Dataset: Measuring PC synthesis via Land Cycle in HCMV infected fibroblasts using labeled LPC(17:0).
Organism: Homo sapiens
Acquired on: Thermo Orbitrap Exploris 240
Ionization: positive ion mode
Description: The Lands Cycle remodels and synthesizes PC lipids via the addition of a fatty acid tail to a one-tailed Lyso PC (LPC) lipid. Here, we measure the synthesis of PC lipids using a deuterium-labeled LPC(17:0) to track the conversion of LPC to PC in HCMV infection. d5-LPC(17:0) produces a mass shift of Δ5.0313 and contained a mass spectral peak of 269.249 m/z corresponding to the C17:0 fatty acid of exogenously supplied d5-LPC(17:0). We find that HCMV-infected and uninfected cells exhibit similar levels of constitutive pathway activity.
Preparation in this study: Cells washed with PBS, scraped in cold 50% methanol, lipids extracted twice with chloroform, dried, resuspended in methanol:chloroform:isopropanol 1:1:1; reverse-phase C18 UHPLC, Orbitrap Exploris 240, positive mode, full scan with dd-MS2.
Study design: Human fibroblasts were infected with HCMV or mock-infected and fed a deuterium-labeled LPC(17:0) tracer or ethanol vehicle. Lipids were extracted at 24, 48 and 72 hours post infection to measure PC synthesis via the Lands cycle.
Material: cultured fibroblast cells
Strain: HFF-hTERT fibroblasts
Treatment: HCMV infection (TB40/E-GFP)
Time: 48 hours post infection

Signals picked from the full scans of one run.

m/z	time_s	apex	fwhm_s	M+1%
341.2687	506	9.4e4	42	-
591.5822	506	9.1e4	11	-
624.5562	506	9.0e4	4	-
872.7340	506	8.3e4	4	-
809.5877	506	8.0e4	11	-
869.6078	506	6.7e4	15	-
447.3467	506	6.2e4	18	-
516.3319	506	6.1e4	16	-
674.5049	506	5.9e4	17	-
798.6819	507	5.6e5	5	40
481.4251	507	3.9e5	6	-
813.5452	507	1.5e5	16	-
669.5782	507	1.5e5	6	-
818.5921	507	6.4e4	11	-
899.8024	507	6.3e4	3	-
405.2102	507	5.4e4	13	-
371.1014	507	5.4e4	31	-
820.6636	508	5.4e5	5	48
313.2737	508	5.1e5	5	-
656.6173	508	2.0e5	5	47
672.6413	508	1.7e5	5	-
628.5868	508	1.6e5	4	-
663.4954	508	1.3e5	5	-
806.6509	508	1.3e5	6	43
625.5400	508	9.8e4	4	-
890.7433	508	8.2e4	3	-
715.5099	508	7.3e4	5	-
279.0933	508	7.1e4	17	-
569.5136	508	7.1e4	4	-
844.5775	508	1.3e5	6	67
607.4699	508	1.0e5	4	-
780.6710	508	6.7e4	4	-
823.6035	509	2.0e5	8	-
482.4284	509	1.5e5	5	-
477.9431	509	5.3e4	11	-
721.7186	509	3.9e5	7	60
838.6849	509	3.8e5	8	-
854.6634	509	2.6e5	13	52
707.7023	509	1.2e5	3	-
747.7153	509	1.1e5	6	49
314.2772	509	8.5e4	4	-
906.6161	509	7.6e4	14	-
646.5945	509	7.5e4	4	-
906.6726	509	6.4e4	9	-
823.6666	510	3.7e5	9	-
573.5332	510	3.2e5	4	44
638.6561	510	2.9e5	5	50
846.6781	510	2.8e5	4	49
366.3731	510	6.9e4	132	-
835.5266	510	6.8e4	20	-
548.3581	510	6.4e4	6	-
932.6323	510	5.5e4	6	-
678.6396	510	5.5e4	3	-
824.6973	511	1.6e5	4	63
380.3524	511	1.5e5	6	-
425.1742	511	8.5e4	55	-
804.5884	511	4.2e5	6	53
610.6246	511	9.4e4	4	-
763.7290	512	5.4e5	5	57
756.6351	512	3.5e5	4	46
684.5903	512	2.9e5	5	54
849.6832	512	2.2e5	10	-
826.5702	512	2.1e5	4	44
749.7137	513	1.5e5	4	50
648.6283	513	1.5e5	3	-
840.7320	513	1.5e5	4	64
851.6711	513	1.3e5	14	-
732.5895	513	8.6e4	6	-
578.5870	513	7.0e4	3	-
843.5952	513	6.1e4	5	-
579.5348	513	9.6e4	3	-
754.5732	513	5.3e4	7	-
740.6578	514	1.6e5	5	57
339.2894	515	3.8e5	5	19
682.6345	515	2.3e5	6	55
1164.8343	515	2.1e5	4	55
850.6316	515	1.6e5	5	61
596.5976	515	1.5e5	5	52
808.6212	515	1.5e5	13	51
633.4858	515	1.3e5	4	41
595.5299	515	1.2e5	4	36
1186.8160	515	1.2e5	4	69
917.6799	515	8.5e4	18	-
661.5188	515	8.5e4	6	-
314.2771	515	7.5e4	3	-
685.4991	515	7.2e4	4	-
754.6711	515	7.0e4	3	-
656.5628	515	5.7e4	3	-
654.6034	515	1.6e5	6	47
830.6038	515	6.8e4	12	-
647.5009	515	6.7e4	4	-
601.4866	515	5.7e4	43	-
550.2173	515	5.7e4	17	-
640.6243	515	5.6e4	4	-
773.7307	516	2.8e5	6	57
733.7184	516	2.2e5	5	54
673.6122	516	8.9e4	6	-
306.2768	516	5.9e4	33	-
705.6867	516	5.8e4	3	-
694.5924	516	1.6e5	4	32
772.7341	516	7.4e4	5	-
642.5467	516	6.1e4	3	-
579.5250	517	8.4e4	4	-
826.6321	518	2.5e5	8	58
848.6149	518	9.8e4	6	58
780.5878	518	3.2e5	7	49
850.6670	518	2.3e5	15	-
622.6135	518	2.2e5	5	51
916.6788	518	1.3e5	21	-
652.6239	518	7.1e4	11	-
822.6812	518	5.6e4	8	-
666.6397	519	1.4e5	4	58
802.5700	519	1.4e5	6	51
702.6397	519	1.3e5	5	-
804.7042	519	6.9e4	8	-
658.5882	519	6.2e4	3	-
623.5011	520	1.3e5	4	-
608.5980	520	1.1e5	4	-
618.5457	520	1.1e5	4	-
773.6534	520	8.8e4	4	-
361.2737	520	7.3e4	8	-
710.7135	520	3.7e5	4	50
878.6877	520	3.6e5	4	37
609.5927	520	3.1e5	4	38
902.6665	520	2.8e5	4	58
830.6638	520	2.5e5	10	52
782.6505	520	2.2e5	5	45
590.5870	520	1.8e5	4	41
870.6860	520	1.7e5	11	-
866.7441	520	1.5e5	5	60
896.6429	520	1.4e5	11	70
877.6893	520	1.3e5	5	-
696.6973	520	1.1e5	4	-
686.5723	520	1.0e5	4	-
957.8263	520	7.6e4	3	-
922.6965	520	6.9e4	3	-
964.6342	520	6.6e4	8	-
762.6263	520	6.3e4	8	-
885.7865	520	5.2e4	3	-
892.6790	521	4.3e5	14	61
632.6341	521	2.7e5	4	41
899.8028	521	1.7e5	4	78
708.6503	521	1.5e5	6	-
650.6445	521	9.9e4	4	-
680.6196	521	9.8e4	5	-
871.7704	521	9.8e4	4	-
892.6392	521	6.1e4	3	-
1085.7517	521	6.0e4	3	-
856.7058	521	9.1e4	4	83
881.6860	521	7.6e4	9	-
790.6562	521	7.3e4	16	-
905.6695	522	6.3e5	9	57
656.5973	522	4.8e5	4	42
698.2553	522	4.1e5	6	61
520.5088	522	2.4e5	4	33
692.6555	522	1.4e5	3	-
967.6395	522	1.2e5	9	60
853.6538	522	1.0e5	9	-
766.6748	522	9.6e4	4	-
732.6491	522	9.4e4	5	-
600.5562	522	8.4e4	8	-
605.5118	522	8.2e4	11	55
871.6803	522	7.5e4	6	107
488.3372	522	5.4e4	21	-
838.7142	523	4.6e5	4	53
730.6135	523	4.5e5	4	54
735.7342	523	4.5e5	4	53
603.5348	523	4.0e5	7	46
694.7187	523	2.8e5	5	67
838.1833	523	2.4e5	6	24
899.6531	523	2.1e5	7	-
922.6598	523	2.0e5	8	69
973.6571	523	1.6e5	9	71
761.7308	523	1.6e5	3	-
680.7030	523	1.5e5	3	-
684.6499	523	1.3e5	9	-
724.6723	523	1.3e5	6	-
339.3451	523	1.2e5	181	-
660.6129	523	1.0e5	9	52
721.7181	523	9.7e4	5	-
427.3272	523	7.7e4	7	-
939.8341	523	7.6e4	4	83
1035.6286	523	7.2e4	10	-
860.6961	523	5.5e5	4	56
662.5721	523	4.8e5	5	45
874.6537	523	1.6e5	21	-
806.6032	523	1.6e5	8	60
565.5191	523	1.0e5	6	-
478.4489	523	9.3e4	16	-
880.6774	523	8.9e4	13	-
820.7033	523	6.7e4	3	-
963.6285	523	6.4e4	5	-
898.6439	523	6.1e4	8	-
1042.6474	523	5.6e4	6	-
228.2322	523	5.6e4	13	-
667.5271	524	2.5e5	5	46
895.6417	524	1.8e5	8	-
341.3051	524	7.3e4	21	-
828.5838	524	5.4e4	9	-
894.6946	525	4.8e5	17	-
784.6217	525	4.3e5	8	47
863.6979	525	4.0e5	9	54
746.6659	525	3.4e5	5	51
826.6680	525	3.2e5	16	55
856.6789	525	2.8e5	8	51
918.6948	525	1.9e5	14	55
808.6671	525	1.9e5	6	50
776.6530	525	1.9e5	9	45
672.6292	525	1.5e5	5	42
892.7600	525	1.2e5	6	77
751.5630	525	1.1e5	10	-
875.6571	525	1.0e5	13	-
900.6558	525	9.0e4	10	-
931.6848	525	7.9e4	8	-
685.6541	525	6.9e4	8	-
773.7494	525	6.5e4	3	-
1041.6452	525	6.4e4	10	-
722.5281	525	5.9e4	11	-
566.5702	525	5.9e4	12	-
772.5860	525	5.5e4	6	-
461.3092	525	5.4e4	11	-
654.6186	526	1.1e5	4	-
427.8289	526	6.4e4	6	-
990.6468	526	5.7e4	4	-
279.0933	526	5.2e4	30	-
548.5037	526	7.8e4	4	-
694.6111	526	6.0e4	8	-
835.6673	527	7.6e4	15	-
836.6685	527	6.6e4	4	-
681.4843	527	6.1e4	14	-
802.6684	528	4.0e5	14	54
895.6977	528	3.0e5	14	-
706.6128	528	2.8e5	4	45
1002.7811	528	1.1e5	4	53
710.6658	528	1.0e5	4	51
790.7079	528	1.0e5	3	67
632.5974	528	8.7e4	4	-
858.6373	528	8.6e4	5	-
1024.7643	528	6.0e4	3	-
704.5180	528	5.5e4	18	-
630.5566	528	5.4e4	7	-
802.6324	528	4.7e5	6	62
688.5879	528	1.0e5	4	-
689.5898	528	8.8e4	4	-
631.5272	528	8.4e4	7	-
824.6145	529	2.2e5	6	49
626.5723	529	1.2e5	4	42
846.5942	529	7.6e4	6	64
836.6969	530	2.2e5	4	-
814.7143	530	2.1e5	4	-
660.6318	530	1.2e5	4	48
834.6369	531	1.3e5	5	36
642.6165	531	8.2e4	4	-
856.6203	532	6.0e4	5	59
828.6482	532	6.3e5	6	52
850.6300	532	2.2e5	6	64
749.7279	532	2.1e5	3	-
636.6292	532	1.2e5	4	40
872.6100	532	1.0e5	6	61
804.6749	532	6.3e4	13	-
488.3008	532	6.0e4	13	-
740.6401	532	5.5e4	11	-
709.7185	533	2.0e5	4	56
648.6102	533	1.6e5	3	-
826.7132	533	1.3e5	4	43
721.5958	533	1.2e5	4	45
586.5924	533	9.2e4	4	-
682.6121	533	7.6e4	7	-
716.6399	533	7.6e4	4	54
664.6239	533	7.5e4	4	57
800.7337	533	7.5e4	3	-
832.6193	533	6.2e4	5	-
1037.6350	533	6.0e4	4	-
660.5700	533	5.9e4	3	-
681.6870	533	5.5e4	3	-
748.7361	533	5.1e4	4	-
848.6957	533	1.4e5	4	53
810.6367	534	1.4e5	10	59
732.6296	534	8.0e4	3	-
663.4948	535	2.3e5	5	33
669.5775	535	1.9e5	5	-
555.5343	535	1.3e5	4	-
724.6457	535	1.1e5	5	-
882.6947	535	1.0e5	11	-
625.5400	535	9.5e4	6	-
209.2012	535	7.2e4	18	-
577.5170	535	1.8e5	4	-
537.5222	535	1.5e5	3	43
715.5093	535	1.4e5	5	47
1295.1452	535	1.2e5	3	109
695.6113	535	1.1e5	4	-
831.7227	535	8.5e4	6	-
264.2685	535	7.7e4	5	-
876.6483	535	6.0e4	6	-
674.6255	536	6.3e5	5	46
696.6077	536	4.9e5	4	52
707.7023	536	2.7e5	5	52
1318.2323	536	2.6e5	3	99
738.5993	536	2.2e5	4	51
721.7184	536	2.0e5	4	52
761.7307	536	1.6e5	4	72
819.7218	536	1.4e5	8	-
733.6991	536	1.1e5	6	-
1296.2514	536	9.6e4	3	-
732.5815	536	8.4e4	4	-
800.5692	536	8.1e4	4	-
763.6001	536	5.5e4	9	-
1046.7989	536	5.3e4	3	-
835.5274	536	5.3e4	13	-
612.6080	537	3.3e5	4	34
692.6664	537	2.4e5	4	48
686.5848	537	2.4e5	4	48
774.7494	537	2.3e5	4	-
793.7568	537	1.9e5	3	-
714.6187	537	1.4e5	4	-
876.6844	537	1.1e5	8	-
728.5697	537	9.1e4	3	-
789.7621	537	8.8e4	5	-
658.5812	537	6.9e4	6	-
313.2737	537	3.1e5	6	25
1267.1500	537	2.1e5	4	91
742.6729	537	1.7e5	5	-
846.6842	537	1.5e5	13	-
692.6368	537	1.3e5	4	54
654.6393	537	6.1e4	12	-
788.5446	537	5.8e4	12	-
1060.8878	537	5.6e4	4	-
1009.8045	537	5.2e4	3	-
684.6501	538	5.4e5	5	48
341.3050	538	5.2e5	6	22
656.6185	538	3.6e5	4	46
830.7194	538	2.6e5	9	-
687.5150	538	1.7e5	4	48
597.5452	538	1.2e5	4	-
755.5025	538	9.7e4	3	-
766.6553	538	8.5e4	14	-
663.5344	538	8.2e4	4	-
628.5864	538	8.2e4	3	-
903.7040	538	6.3e4	8	-
677.4857	538	5.5e4	4	-
635.5012	538	2.0e5	4	52
852.6475	538	1.4e5	4	55
1216.0659	538	1.2e5	3	84
851.6988	539	6.3e4	12	-
829.7164	540	4.2e5	9	-
852.6837	540	3.0e5	11	62
828.6842	540	3.0e5	13	46
666.6874	540	2.9e5	2	32
601.5638	540	1.5e5	4	-
784.6665	540	1.4e5	6	41
638.6559	540	1.2e5	2	-
676.6596	540	1.2e5	4	50
682.6709	540	1.0e5	4	-
902.7003	540	9.0e4	8	-
780.5519	540	8.3e4	5	-
868.7600	540	7.1e4	4	63
876.7648	540	6.7e4	6	-
679.4307	540	6.0e4	4	-
602.5211	540	5.9e4	4	-
573.4402	540	5.6e4	6	-
551.3557	540	5.2e4	4	-
606.6185	540	2.2e5	4	-
563.5398	540	9.6e4	5	-
586.5924	540	6.1e4	3	-
603.5332	542	1.2e5	6	48
624.6290	542	5.3e5	4	46
664.5878	542	4.7e5	4	45
669.5431	542	3.0e5	4	49
748.6818	542	2.3e5	4	63
646.6110	542	1.2e5	4	48
607.6220	542	1.0e5	5	-
725.7490	542	8.6e4	4	-
878.6632	542	5.6e4	6	-
847.6821	542	5.5e4	17	-
339.2894	543	1.5e5	8	22
668.6552	543	1.4e5	4	46
710.6658	543	1.3e5	4	52
768.6907	543	6.6e4	3	-
690.6372	543	5.9e4	4	-
674.6457	543	4.4e5	4	53
656.6344	543	2.6e5	4	60
696.6276	543	2.2e5	4	55
878.6996	543	2.1e5	14	65
775.7681	543	1.3e5	4	68
792.6711	543	9.6e4	16	51
830.6014	543	5.3e4	5	-
675.5537	544	6.6e5	6	46
632.6343	544	5.0e5	5	48
605.5504	544	4.3e5	6	41
740.6767	544	3.3e5	7	54
786.6373	544	2.0e5	7	50
682.6348	544	8.9e4	5	-
752.6769	544	8.3e4	8	-
691.5274	544	6.0e4	6	-
822.6748	545	9.4e4	16	59
654.6168	545	9.0e4	3	-
808.6193	545	8.9e4	7	55
733.7546	545	8.6e4	5	60
668.5827	545	7.1e4	9	-
751.7655	545	1.8e5	5	56
